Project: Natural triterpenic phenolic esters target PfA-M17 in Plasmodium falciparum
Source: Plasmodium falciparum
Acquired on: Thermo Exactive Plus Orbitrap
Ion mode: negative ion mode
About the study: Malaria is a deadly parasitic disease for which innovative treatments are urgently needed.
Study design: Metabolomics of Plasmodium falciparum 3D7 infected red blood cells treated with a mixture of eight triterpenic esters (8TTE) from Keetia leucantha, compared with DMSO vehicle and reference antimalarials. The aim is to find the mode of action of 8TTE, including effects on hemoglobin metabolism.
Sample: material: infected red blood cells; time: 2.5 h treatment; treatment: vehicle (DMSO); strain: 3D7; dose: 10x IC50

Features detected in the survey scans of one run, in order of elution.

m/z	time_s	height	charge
257.186	1165	4.2e5	-
709.509	1165	4.0e5	-
326.314	1166	2.1e6	-
607.503	1166	9.6e5	-
579.472	1166	8.6e5	1
690.503	1166	6.2e5	-
664.451	1166	5.9e5	-
326.316	1166	5.8e5	-
550.420	1166	5.6e5	-
472.286	1166	5.6e5	-
326.319	1166	4.9e5	-
429.276	1166	4.8e5	-
330.246	1166	4.1e5	-
597.519	1166	3.9e5	-
589.420	1166	3.9e5	-
443.347	1166	3.8e5	-
291.199	1166	3.6e5	-
595.503	1166	4.0e6	1
593.524	1166	1.8e6	1
326.295	1166	1.8e6	-
716.482	1166	1.6e6	1
527.477	1166	1.3e6	1
681.514	1166	7.6e5	-
662.581	1166	6.3e5	-
566.451	1166	5.0e5	-
582.409	1166	4.7e5	-
331.120	1166	3.8e5	-
568.430	1167	2.5e6	1
408.237	1167	2.0e6	1
469.362	1167	1.3e6	-
311.204	1167	1.3e6	-
617.414	1167	8.7e5	-
330.207	1167	5.8e5	-
336.289	1167	5.8e5	-
678.467	1167	5.7e5	-
366.300	1167	4.6e5	-
325.201	1167	3.1e6	-
551.404	1167	2.6e6	1
320.222	1167	2.3e6	1
265.191	1167	2.1e6	-
290.196	1167	2.1e6	-
535.409	1167	1.5e6	1
703.535	1167	1.5e6	1
625.513	1167	1.2e6	1
569.415	1167	8.3e5	-
553.420	1167	7.6e5	-
566.415	1167	6.2e5	-
269.188	1167	4.1e5	-
606.483	1167	3.8e5	-
591.436	1167	3.8e5	-
608.497	1167	3.8e5	-
567.399	1168	1.7e6	1
604.467	1168	1.5e6	1
638.473	1168	8.8e5	1
499.373	1168	7.7e5	-
374.214	1168	6.9e5	-
691.497	1168	5.2e5	-
620.461	1168	4.7e5	-
622.477	1168	4.6e5	-
737.541	1168	4.2e5	-
650.544	1168	3.8e5	-
612.420	1168	3.7e5	-
565.420	1169	9.1e5	-
268.198	1169	6.1e5	-
610.441	1169	5.4e5	-
413.337	1169	5.0e5	-
263.128	1169	3.8e5	-
581.415	1169	1.7e6	1
360.219	1169	1.5e6	-
293.186	1169	1.4e6	-
634.477	1169	1.2e6	1
263.212	1169	9.9e5	-
384.274	1169	9.8e5	-
355.295	1169	8.8e5	-
620.425	1169	8.7e5	-
622.440	1169	7.8e5	-
404.225	1169	5.6e5	-
597.410	1169	5.5e5	-
527.368	1169	4.2e5	-
630.446	1169	4.1e5	-
594.409	1169	3.9e5	-
471.378	1169	3.8e5	-
275.128	1169	3.7e5	-
323.233	1170	3.4e6	1
592.431	1170	1.4e6	1
395.254	1170	8.4e5	-
452.384	1170	6.8e5	-
372.249	1170	5.9e5	-
341.316	1170	5.9e5	-
648.456	1170	5.7e5	-
356.262	1170	5.5e5	-
301.248	1170	4.4e5	-
359.210	1170	4.3e5	-
618.445	1170	4.2e5	-
403.229	1170	3.9e5	-
279.159	1170	3.6e6	1
636.529	1170	2.6e6	1
609.456	1170	2.5e6	1
280.178	1170	1.8e6	1
354.263	1170	8.4e5	-
295.238	1170	6.7e5	-
589.383	1170	6.2e5	-
606.410	1170	6.2e5	-
702.503	1170	5.2e5	-
619.441	1170	4.4e5	-
310.237	1170	4.3e5	-
536.368	1171	3.1e6	1
294.206	1171	2.4e6	1
409.269	1171	2.2e6	1
603.436	1171	1.4e6	1
633.446	1171	1.4e6	1
265.180	1171	8.4e5	-
588.399	1171	7.1e5	-
552.399	1171	5.9e5	-
745.509	1171	5.9e5	-
469.326	1171	5.2e5	-
451.316	1171	5.2e5	-
483.306	1171	4.7e5	-
550.384	1171	4.5e5	-
426.321	1171	4.3e5	-
427.243	1171	3.8e5	-
306.206	1171	1.2e6	1
258.170	1171	3.7e5	-
286.201	1172	3.8e6	1
435.285	1172	3.4e6	1
278.175	1172	3.1e6	1
316.227	1172	2.2e6	1
349.248	1172	1.8e6	1
590.415	1172	1.8e6	1
422.289	1172	1.2e6	1
644.462	1172	9.8e5	1
359.226	1172	4.8e5	-
385.306	1172	4.0e6	1
332.222	1172	2.0e6	1
661.550	1172	1.6e6	1
370.214	1172	1.5e6	1
561.389	1172	8.3e5	1
615.435	1172	8.0e5	-
433.269	1172	4.6e5	-
364.259	1172	4.5e5	-
669.483	1172	4.4e5	-
747.561	1172	4.1e5	-
631.430	1172	3.7e5	-
441.404	1173	1.5e6	1
342.209	1173	4.4e5	-
577.384	1174	3.8e5	-
346.222	1174	3.4e6	1
371.253	1174	2.8e6	1
318.227	1174	2.2e6	1
316.248	1174	1.8e6	1
322.238	1174	1.2e6	-
357.227	1174	1.2e6	-
274.201	1174	8.4e5	-
386.209	1174	7.0e5	-
258.206	1174	6.0e5	-
465.295	1174	4.7e5	-
256.227	1174	4.6e5	-
494.394	1174	4.6e5	-
677.544	1174	4.1e5	-
286.237	1174	3.9e5	-
261.123	1174	3.7e5	-
325.249	1175	2.0e6	1
340.248	1175	1.6e6	1
347.232	1175	1.3e6	1
335.209	1175	1.1e6	-
392.243	1175	1.1e6	-
252.196	1175	8.9e5	-
343.223	1175	7.5e5	-
305.207	1175	6.5e5	-
334.178	1175	6.2e5	-
361.225	1175	4.8e5	-
293.222	1175	4.8e5	-
466.363	1175	4.6e5	-
416.300	1175	4.5e5	-
280.227	1175	4.4e5	-
281.186	1175	4.3e5	-
377.243	1175	4.2e5	-
354.246	1175	4.2e5	-
368.206	1175	4.2e5	-
403.235	1175	3.7e5	-
400.232	1175	1.3e6	-
542.477	1175	7.4e5	-
264.159	1175	5.6e5	-
570.446	1175	4.5e5	-
337.207	1175	4.3e5	-
407.267	1175	3.8e5	-
341.196	1176	1.4e6	-
373.221	1176	1.1e6	-
413.264	1176	9.9e5	-
629.451	1176	5.8e5	-
267.207	1176	4.7e5	-
281.175	1176	4.6e5	-
452.336	1176	2.2e6	1
389.243	1176	1.5e6	1
594.446	1176	1.5e6	1
575.404	1176	9.2e5	-
507.342	1176	8.8e5	-
364.211	1176	8.4e5	-
331.223	1176	8.0e5	-
306.183	1176	7.6e5	-
